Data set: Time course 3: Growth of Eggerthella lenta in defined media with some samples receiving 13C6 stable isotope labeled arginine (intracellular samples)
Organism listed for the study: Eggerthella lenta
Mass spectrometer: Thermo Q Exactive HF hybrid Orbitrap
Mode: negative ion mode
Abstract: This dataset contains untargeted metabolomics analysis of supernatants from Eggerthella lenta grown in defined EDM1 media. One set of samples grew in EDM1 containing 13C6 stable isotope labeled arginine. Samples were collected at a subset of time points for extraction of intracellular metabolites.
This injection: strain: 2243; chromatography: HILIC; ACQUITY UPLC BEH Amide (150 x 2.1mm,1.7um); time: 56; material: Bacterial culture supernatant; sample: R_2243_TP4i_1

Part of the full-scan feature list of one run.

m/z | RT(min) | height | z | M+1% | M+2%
84.0091 | 8.20 | 2.3e4 | - | - | -
271.0161 | 8.20 | 2.2e4 | - | - | -
212.9894 | 8.20 | 2.2e4 | - | - | -
98.9545 | 8.20 | 2.1e4 | - | - | -
161.0457 | 8.20 | 2.1e4 | - | - | -
84.9387 | 8.20 | 2.0e4 | - | - | -
212.0183 | 8.20 | 2.0e4 | - | - | -
359.0430 | 8.20 | 1.9e4 | - | - | -
192.8905 | 8.20 | 1.9e4 | - | - | -
389.0057 | 8.20 | 1.9e4 | - | - | -
184.8898 | 8.20 | 1.8e4 | - | - | -
243.9972 | 8.20 | 1.8e4 | - | - | -
311.9846 | 8.20 | 1.8e4 | - | - | -
275.9695 | 8.20 | 1.6e4 | - | - | -
64.7453 | 8.20 | 1.6e4 | - | - | -
140.9862 | 8.21 | 4.3e4 | - | - | -
468.1188 | 8.21 | 2.8e4 | - | - | -
354.0244 | 8.21 | 2.2e4 | - | - | -
293.9385 | 8.21 | 2.2e4 | - | - | -
98.9544 | 8.21 | 1.9e4 | - | - | -
165.0226 | 8.21 | 1.9e4 | - | - | -
499.0486 | 8.21 | 1.8e4 | - | - | -
215.9494 | 8.21 | 1.7e4 | - | - | -
165.0191 | 8.21 | 1.5e4 | - | - | -
209.9441 | 8.21 | 1.3e4 | - | - | -
219.9760 | 8.21 | 1.3e4 | - | - | -
138.9707 | 8.22 | 8.5e4 | - | - | -
214.0389 | 8.22 | 2.5e4 | - | - | -
85.0044 | 8.22 | 1.5e4 | - | - | -
118.0293 | 8.23 | 9.9e4 | - | - | -
61.9973 | 8.23 | 3.4e4 | - | - | -
326.9667 | 8.23 | 3.4e4 | - | - | -
187.9876 | 8.23 | 2.4e4 | - | - | -
212.1305 | 8.23 | 1.8e4 | - | - | -
113.0078 | 8.23 | 1.7e4 | - | - | -
204.9321 | 8.23 | 1.4e4 | - | - | -
178.0510 | 8.24 | 1.3e4 | - | - | -
265.9818 | 8.25 | 1.6e4 | - | - | -
263.9816 | 8.26 | 4.0e4 | - | - | -
285.9635 | 8.26 | 3.4e4 | - | - | -
316.9095 | 8.26 | 3.4e4 | - | - | -
90.9993 | 8.26 | 1.6e4 | - | - | -
252.9037 | 8.26 | 1.3e4 | - | - | -
331.9691 | 8.28 | 2.4e4 | - | - | -
274.8911 | 8.28 | 1.9e4 | - | - | -
237.8713 | 8.28 | 1.7e4 | - | - | -
189.9971 | 8.28 | 1.5e4 | - | - | -
312.9562 | 8.28 | 1.5e4 | - | - | -
142.9818 | 8.28 | 1.3e4 | - | - | -
353.9511 | 8.29 | 2.4e4 | - | - | -
146.9982 | 8.29 | 2.2e4 | - | - | -
177.9032 | 8.30 | 9.7e4 | - | - | -
90.9878 | 8.30 | 5.5e4 | - | - | -
367.9070 | 8.30 | 2.0e4 | - | - | -
178.9033 | 8.30 | 1.9e4 | - | - | -
146.9723 | 8.30 | 1.4e4 | - | - | -
273.8913 | 8.31 | 8.0e4 | - | - | -
136.8917 | 8.31 | 7.7e4 | - | - | -
91.0004 | 8.31 | 2.2e4 | - | - | -
191.9323 | 8.31 | 1.3e4 | - | - | -
156.9473 | 8.32 | 2.1e4 | - | - | -
219.9552 | 8.34 | 6.2e4 | - | - | -
241.0808 | 8.34 | 4.2e4 | - | - | -
135.8948 | 8.34 | 3.3e4 | - | - | -
258.0710 | 8.34 | 2.7e4 | - | - | -
132.9002 | 8.34 | 1.4e4 | - | - | -
189.9318 | 8.34 | 1.2e4 | - | - | -
89.0245 | 8.35 | 1.9e5 | 1 | 4 | -
223.9087 | 8.35 | 7.4e4 | - | - | -
309.0684 | 8.35 | 1.5e4 | - | - | -
229.9011 | 8.36 | 3.7e4 | - | - | -
245.1144 | 8.36 | 3.5e4 | - | - | -
91.0068 | 8.36 | 3.4e4 | - | - | -
174.9562 | 8.36 | 3.0e4 | - | - | -
146.9997 | 8.36 | 2.7e4 | - | - | -
240.8711 | 8.36 | 2.3e4 | - | - | -
231.9450 | 8.36 | 2.0e4 | - | - | -
147.9630 | 8.36 | 1.8e4 | - | - | -
325.8627 | 8.36 | 1.7e4 | - | - | -
172.9580 | 8.36 | 1.6e4 | - | - | -
386.8418 | 8.36 | 1.5e4 | - | - | -
116.9959 | 8.36 | 1.3e4 | - | - | -
387.1149 | 8.37 | 3.1e4 | - | - | -
404.1049 | 8.37 | 1.9e4 | - | - | -
144.8930 | 8.37 | 1.7e4 | - | - | -
146.9349 | 8.37 | 1.7e4 | - | - | -
256.8466 | 8.37 | 1.6e4 | - | - | -
153.8686 | 8.41 | 2.6e4 | - | - | -
113.0084 | 8.41 | 1.8e4 | - | - | -
212.1333 | 8.41 | 1.6e4 | - | - | -
328.9044 | 8.41 | 1.4e4 | - | - | -
339.0812 | 8.42 | 1.1e5 | - | - | -
255.8224 | 8.42 | 7.2e4 | - | - | -
257.8195 | 8.42 | 6.1e4 | - | - | -
325.0173 | 8.42 | 5.6e4 | - | - | -
214.8799 | 8.42 | 4.7e4 | - | - | -
417.0248 | 8.42 | 3.2e4 | - | - | -
315.8336 | 8.42 | 3.0e4 | - | - | -
439.0064 | 8.42 | 2.8e4 | - | - | -
219.8455 | 8.42 | 2.2e4 | - | - | -
155.8657 | 8.42 | 2.1e4 | - | - | -
259.8165 | 8.42 | 2.1e4 | - | - | -
267.8482 | 8.42 | 1.6e4 | - | - | -
196.9030 | 8.42 | 1.6e4 | - | - | -
300.9206 | 8.42 | 1.4e4 | - | - | -
215.8769 | 8.44 | 7.2e4 | - | - | -
187.8611 | 8.44 | 4.1e4 | - | - | -
231.9269 | 8.44 | 4.0e4 | - | - | -
161.9137 | 8.44 | 3.7e4 | - | - | -
199.8511 | 8.44 | 2.7e4 | - | - | -
189.8581 | 8.44 | 2.3e4 | - | - | -
119.9075 | 8.44 | 2.3e4 | - | - | -
317.8305 | 8.44 | 2.0e4 | - | - | -
260.9162 | 8.44 | 1.8e4 | - | - | -
238.8702 | 8.44 | 1.7e4 | - | - | -
216.8769 | 8.44 | 1.4e4 | - | - | -
234.8724 | 8.44 | 1.3e4 | - | - | -
211.8856 | 8.44 | 1.3e4 | - | - | -
99.9259 | 8.45 | 1.9e5 | - | - | -
96.9697 | 8.45 | 1.7e5 | - | - | -
163.8974 | 8.45 | 8.8e4 | - | - | -
248.9606 | 8.45 | 4.3e4 | - | - | -
192.9002 | 8.45 | 2.8e4 | - | - | -
265.8511 | 8.45 | 2.6e4 | - | - | -
160.8421 | 8.45 | 2.3e4 | - | - | -
146.9972 | 8.45 | 2.0e4 | - | - | -
224.9086 | 8.45 | 1.9e4 | - | - | -
170.8710 | 8.45 | 1.7e4 | - | - | -
144.9541 | 8.45 | 1.7e4 | - | - | -
115.9170 | 8.45 | 1.6e4 | - | - | -
215.8688 | 8.45 | 1.5e4 | - | - | -
144.9433 | 8.45 | 1.5e4 | - | - | -
197.8900 | 8.45 | 1.4e4 | - | - | -
159.8869 | 8.45 | 1.3e4 | - | - | -
167.8368 | 8.45 | 1.3e4 | - | - | -
129.9758 | 8.46 | 1.7e5 | - | - | -
132.8679 | 8.46 | 8.1e4 | - | - | -
134.8652 | 8.46 | 5.6e4 | - | - | -
164.9571 | 8.46 | 5.5e4 | - | - | -
207.9187 | 8.46 | 4.2e4 | - | - | -
115.8975 | 8.46 | 3.9e4 | - | - | -
184.9160 | 8.46 | 3.6e4 | - | - | -
102.9569 | 8.46 | 3.5e4 | - | - | -
335.8914 | 8.46 | 3.4e4 | - | - | -
394.8912 | 8.46 | 3.3e4 | - | - | -
196.8948 | 8.46 | 3.2e4 | - | - | -
170.8334 | 8.46 | 2.5e4 | - | - | -
162.8392 | 8.46 | 2.4e4 | - | - | -
316.9480 | 8.46 | 2.2e4 | - | - | -
264.8821 | 8.46 | 2.1e4 | - | - | -
212.0195 | 8.46 | 1.8e4 | - | - | -
144.0455 | 8.46 | 1.7e4 | - | - | -
225.8975 | 8.46 | 1.5e4 | - | - | -
332.8699 | 8.46 | 1.5e4 | - | - | -
243.8996 | 8.46 | 1.5e4 | - | - | -
275.9063 | 8.46 | 1.3e4 | - | - | -
98.9069 | 8.46 | 1.3e4 | - | - | -
169.8342 | 8.46 | 1.3e4 | - | - | -
258.9160 | 8.47 | 7.0e4 | - | - | -
119.9470 | 8.47 | 6.9e4 | - | - | -
326.9036 | 8.47 | 5.3e4 | - | - | -
180.9731 | 8.47 | 4.3e4 | - | - | -
136.8631 | 8.47 | 3.0e4 | - | - | -
285.9088 | 8.47 | 2.6e4 | - | - | -
121.9440 | 8.47 | 2.4e4 | - | - | -
232.9449 | 8.47 | 1.7e4 | - | - | -
182.8966 | 8.47 | 1.6e4 | - | - | -
136.9099 | 8.47 | 1.6e4 | - | - | -
408.8240 | 8.47 | 1.5e4 | - | - | -
472.8347 | 8.47 | 1.3e4 | - | - | -
174.8872 | 8.47 | 1.3e4 | - | - | -
197.9632 | 8.49 | 5.3e4 | - | - | -
180.8997 | 8.49 | 3.8e4 | - | - | -
91.0063 | 8.49 | 3.1e4 | - | - | -
294.8312 | 8.49 | 2.4e4 | - | - | -
168.8364 | 8.49 | 2.2e4 | - | - | -
239.9033 | 8.49 | 2.0e4 | - | - | -
349.8676 | 8.49 | 1.7e4 | - | - | -
275.8799 | 8.49 | 1.6e4 | - | - | -
212.9110 | 8.49 | 1.5e4 | - | - | -
104.9539 | 8.49 | 1.4e4 | - | - | -
156.0303 | 8.49 | 1.4e4 | - | - | -
101.9809 | 8.49 | 1.3e4 | - | - | -
254.9268 | 8.49 | 1.2e4 | - | - | -
164.0388 | 8.50 | 6.9e4 | - | - | -
165.8945 | 8.50 | 2.9e4 | - | - | -
148.9702 | 8.50 | 2.5e4 | - | - | -
115.9159 | 8.50 | 1.6e4 | - | - | -
257.8567 | 8.50 | 1.3e4 | - | - | -
231.9928 | 8.51 | 3.2e4 | - | - | -
100.9155 | 8.51 | 2.1e4 | - | - | -
206.9060 | 8.51 | 1.5e4 | - | - | -
194.0824 | 8.51 | 1.2e4 | - | - | -
244.9870 | 8.52 | 1.3e5 | - | - | -
281.0369 | 8.52 | 6.8e4 | - | - | -
202.9291 | 8.52 | 6.6e4 | - | - | -
216.1104 | 8.52 | 6.5e4 | - | - | -
290.9925 | 8.52 | 5.0e4 | - | - | -
358.9799 | 8.52 | 3.2e4 | - | - | -
173.1045 | 8.52 | 3.0e4 | - | - | -
205.0178 | 8.52 | 2.1e4 | - | - | -
147.9271 | 8.52 | 2.0e4 | - | - | -
188.9456 | 8.52 | 1.9e4 | - | - | -
125.0356 | 8.52 | 1.8e4 | - | - | -
333.0089 | 8.52 | 1.6e4 | - | - | -
352.9674 | 8.52 | 1.3e4 | - | - | -
128.0628 | 8.52 | 1.2e4 | - | - | -
127.0513 | 8.54 | 1.9e5 | - | - | -
381.1007 | 8.54 | 1.1e5 | - | - | -
227.9846 | 8.54 | 1.1e5 | - | - | -
285.9901 | 8.54 | 8.6e4 | - | - | -
200.9973 | 8.54 | 8.2e4 | - | - | -
291.1313 | 8.54 | 7.9e4 | - | - | -
265.0209 | 8.54 | 7.9e4 | - | - | -
391.0562 | 8.54 | 7.4e4 | - | - | -
284.9798 | 8.54 | 7.2e4 | - | - | -
203.0206 | 8.54 | 6.6e4 | - | - | -
182.9867 | 8.54 | 6.3e4 | - | - | -
185.9474 | 8.54 | 5.7e4 | - | - | -
208.0576 | 8.54 | 5.4e4 | - | - | -
243.0388 | 8.54 | 5.3e4 | - | - | -
381.0274 | 8.54 | 4.6e4 | - | - | -
146.0590 | 8.54 | 4.2e4 | - | - | -
459.0438 | 8.54 | 3.3e4 | - | - | -
491.1201 | 8.54 | 3.3e4 | - | - | -
181.0386 | 8.54 | 2.6e4 | - | - | -
323.9726 | 8.54 | 2.3e4 | - | - | -
349.0240 | 8.54 | 2.1e4 | - | - | -
268.9635 | 8.54 | 2.1e4 | - | - | -
433.0724 | 8.54 | 1.9e4 | - | - | -
263.9614 | 8.54 | 1.9e4 | - | - | -
449.0881 | 8.54 | 1.9e4 | - | - | -
246.9871 | 8.54 | 1.8e4 | - | - | -
353.9778 | 8.54 | 1.7e4 | - | - | -
135.0107 | 8.54 | 1.5e4 | - | - | -
231.8703 | 8.55 | 5.1e4 | - | - | -
298.0271 | 8.55 | 2.1e4 | - | - | -
350.0295 | 8.57 | 4.4e4 | - | - | -
362.8758 | 8.57 | 2.8e4 | - | - | -
167.9795 | 8.58 | 1.0e5 | - | - | -
147.0299 | 8.58 | 6.2e4 | - | - | -
340.0742 | 8.58 | 4.9e4 | - | - | -
408.0597 | 8.58 | 4.6e4 | - | - | -
157.9313 | 8.58 | 4.5e4 | - | - | -
189.9403 | 8.58 | 3.1e4 | - | - | -
143.9520 | 8.58 | 2.8e4 | - | - | -
86.0249 | 8.58 | 2.2e4 | - | - | -
132.0667 | 8.58 | 2.0e4 | - | - | -
100.9530 | 8.58 | 1.8e4 | - | - | -
207.0513 | 8.58 | 1.6e4 | - | - | -
212.9894 | 8.58 | 1.4e4 | - | - | -
340.0007 | 8.58 | 1.4e4 | - | - | -
217.0638 | 8.59 | 1.7e5 | - | - | -
203.9604 | 8.59 | 1.6e5 | - | - | -
233.9301 | 8.59 | 1.6e5 | 1 | 7 | -
299.0474 | 8.59 | 1.5e5 | 1 | 10 | -
130.0510 | 8.59 | 1.2e5 | - | - | -
159.9707 | 8.59 | 1.1e5 | - | - | -
290.9691 | 8.59 | 1.1e5 | - | - | -
188.9417 | 8.59 | 1.1e5 | - | - | -
223.9943 | 8.59 | 9.9e4 | - | - | -
245.9634 | 8.59 | 9.8e4 | 1 | 23 | -
262.9977 | 8.59 | 9.7e4 | - | - | -
72.0091 | 8.59 | 9.6e4 | - | - | -
105.0194 | 8.59 | 9.1e4 | - | - | -
209.0781 | 8.59 | 8.9e4 | - | - | -
367.0334 | 8.59 | 8.9e4 | - | - | -
341.9997 | 8.59 | 8.6e4 | - | - | -
211.9896 | 8.59 | 8.3e4 | - | - | -
350.0064 | 8.59 | 8.1e4 | - | - | -
186.9340 | 8.59 | 8.1e4 | - | - | -
141.9602 | 8.59 | 7.9e4 | - | - | -
240.0103 | 8.59 | 7.6e4 | - | - | -
298.9741 | 8.59 | 7.2e4 | - | - | -
175.0725 | 8.59 | 6.5e4 | - | - | -
376.9904 | 8.59 | 6.4e4 | - | - | -
242.9690 | 8.59 | 5.3e4 | - | - | -
436.0275 | 8.59 | 5.2e4 | - | - | -
368.0401 | 8.59 | 4.9e4 | - | - | -
203.9367 | 8.59 | 4.0e4 | - | - | -
247.0340 | 8.59 | 3.9e4 | - | - | -
202.0125 | 8.59 | 3.4e4 | - | - | -
304.0007 | 8.59 | 3.4e4 | - | - | -
78.9591 | 8.59 | 3.3e4 | - | - | -
142.9439 | 8.59 | 3.2e4 | - | - | -
246.9616 | 8.59 | 3.1e4 | - | - | -
249.9423 | 8.59 | 2.9e4 | - | - | -
297.9666 | 8.59 | 2.8e4 | - | - | -
312.9987 | 8.59 | 2.7e4 | - | - | -
411.9827 | 8.59 | 2.6e4 | - | - | -
389.0146 | 8.59 | 2.5e4 | - | - | -
149.0455 | 8.59 | 2.5e4 | - | - | -
307.9975 | 8.59 | 2.4e4 | - | - | -
259.9950 | 8.59 | 2.3e4 | - | - | -
198.9580 | 8.59 | 2.3e4 | - | - | -
250.1048 | 8.59 | 2.2e4 | - | - | -
370.0408 | 8.59 | 2.1e4 | - | - | -
504.0156 | 8.59 | 1.8e4 | - | - | -
188.9562 | 8.59 | 1.6e4 | - | - | -
132.0302 | 8.59 | 1.4e4 | - | - | -
61.2413 | 8.59 | 1.3e4 | - | - | -
142.9680 | 8.59 | 1.3e4 | - | - | -
382.0212 | 8.61 | 5.5e4 | - | - | -
360.9744 | 8.61 | 2.1e4 | - | - | -
438.0283 | 8.61 | 1.9e4 | - | - | -
258.9792 | 8.61 | 1.9e4 | - | - | -
63.9926 | 8.61 | 1.8e4 | - | - | -
143.0543 | 8.61 | 1.7e4 | - | - | -
274.9739 | 8.61 | 1.6e4 | - | - | -
307.0076 | 8.61 | 1.6e4 | - | - | -
179.0562 | 8.61 | 1.4e4 | - | - | -
113.9415 | 8.61 | 1.3e4 | - | - | -
101.0244 | 8.61 | 1.3e4 | - | - | -
161.9940 | 8.62 | 8.3e4 | - | - | -
231.8640 | 8.62 | 6.0e4 | - | - | -
231.9430 | 8.62 | 4.4e4 | - | - | -
187.9577 | 8.62 | 3.7e4 | 1 | 23 | -
312.9510 | 8.62 | 3.3e4 | - | - | -
163.9911 | 8.62 | 2.6e4 | - | - | -
359.9682 | 8.62 | 1.7e4 | - | - | -
187.9895 | 8.62 | 1.6e4 | - | - | -
156.0126 | 8.62 | 1.6e4 | - | - | -
184.9635 | 8.62 | 1.5e4 | - | - | -
366.9619 | 8.62 | 1.4e4 | - | - | -
404.0028 | 8.62 | 1.3e4 | - | - | -
243.9531 | 8.63 | 5.1e4 | - | - | -
231.9182 | 8.63 | 4.6e4 | - | - | -
300.9716 | 8.63 | 2.2e4 | - | - | -
330.9850 | 8.63 | 2.1e4 | - | - | -
231.9494 | 8.63 | 1.9e4 | - | - | -
114.0197 | 8.63 | 1.8e4 | - | - | -
329.9774 | 8.63 | 1.8e4 | - | - | -
325.9932 | 8.63 | 1.8e4 | - | - | -
426.0725 | 8.63 | 1.5e4 | - | - | -
247.9903 | 8.63 | 1.5e4 | - | - | -
200.0235 | 8.63 | 1.3e4 | - | - | -
195.9285 | 8.63 | 1.2e4 | - | - | -
130.0509 | 8.64 | 1.6e5 | - | - | -
193.9313 | 8.64 | 3.8e4 | - | - | -
196.9762 | 8.64 | 3.0e4 | - | - | -
291.9817 | 8.64 | 2.7e4 | - | - | -
248.9584 | 8.64 | 2.6e4 | - | - | -
90.9865 | 8.64 | 2.2e4 | - | - | -
231.9061 | 8.64 | 2.2e4 | - | - | -
249.9221 | 8.64 | 2.1e4 | - | - | -
98.9491 | 8.64 | 2.0e4 | - | - | -
229.9082 | 8.64 | 1.8e4 | - | - | -
115.8991 | 8.64 | 1.8e4 | - | - | -
282.9458 | 8.64 | 1.5e4 | - | - | -
216.9287 | 8.64 | 1.4e4 | - | - | -
220.9505 | 8.64 | 1.4e4 | - | - | -
257.0005 | 8.64 | 1.3e4 | - | - | -
111.0200 | 8.65 | 1.5e5 | - | - | -
91.0195 | 8.65 | 6.1e4 | - | - | -
164.9571 | 8.65 | 3.8e4 | - | - | -
115.9434 | 8.65 | 3.2e4 | - | - | -
316.9093 | 8.65 | 3.1e4 | - | - | -
148.9702 | 8.65 | 2.8e4 | - | - | -
271.9479 | 8.65 | 2.7e4 | - | - | -
249.9659 | 8.65 | 2.6e4 | - | - | -
212.1312 | 8.65 | 1.6e4 | - | - | -
298.9412 | 8.65 | 1.6e4 | - | - | -
257.8568 | 8.65 | 1.4e4 | - | - | -
232.9450 | 8.65 | 1.3e4 | - | - | -
251.9662 | 8.65 | 1.2e4 | - | - | -
134.8947 | 8.67 | 1.7e5 | - | - | -
177.9031 | 8.67 | 7.1e4 | - | - | -
129.9758 | 8.67 | 7.0e4 | - | - | -
119.9470 | 8.67 | 5.4e4 | - | - | -
163.8974 | 8.67 | 5.3e4 | - | - | -
223.9086 | 8.67 | 5.0e4 | - | - | -
273.8912 | 8.67 | 5.0e4 | - | - | -
201.9062 | 8.67 | 4.9e4 | - | - | -
136.8917 | 8.67 | 4.8e4 | - | - | -
197.9632 | 8.67 | 4.5e4 | - | - | -
258.9161 | 8.67 | 2.8e4 | - | - | -
214.8800 | 8.67 | 2.3e4 | - | - | -
229.9013 | 8.67 | 2.2e4 | - | - | -
317.9531 | 8.67 | 2.2e4 | - | - | -
326.9036 | 8.67 | 2.0e4 | - | - | -
135.8948 | 8.67 | 1.9e4 | - | - | -
143.9156 | 8.67 | 1.9e4 | - | - | -
131.0462 | 8.67 | 1.8e4 | - | - | -
121.9441 | 8.67 | 1.7e4 | - | - | -
154.9283 | 8.67 | 1.7e4 | - | - | -
192.9002 | 8.67 | 1.6e4 | - | - | -
101.9809 | 8.67 | 1.6e4 | - | - | -
187.8611 | 8.67 | 1.3e4 | - | - | -
237.8713 | 8.67 | 1.2e4 | - | - | -
294.8312 | 8.67 | 1.2e4 | - | - | -
160.8420 | 8.67 | 1.2e4 | - | - | -
213.8799 | 8.68 | 1.4e5 | - | - | -
181.9473 | 8.68 | 2.8e4 | - | - | -
196.8949 | 8.68 | 2.7e4 | - | - | -
180.9731 | 8.68 | 2.1e4 | - | - | -
119.9076 | 8.68 | 2.0e4 | - | - | -
240.8711 | 8.68 | 1.6e4 | - | - | -
207.9187 | 8.68 | 1.6e4 | - | - | -
180.8997 | 8.68 | 1.6e4 | - | - | -
153.8686 | 8.68 | 1.4e4 | - | - | -
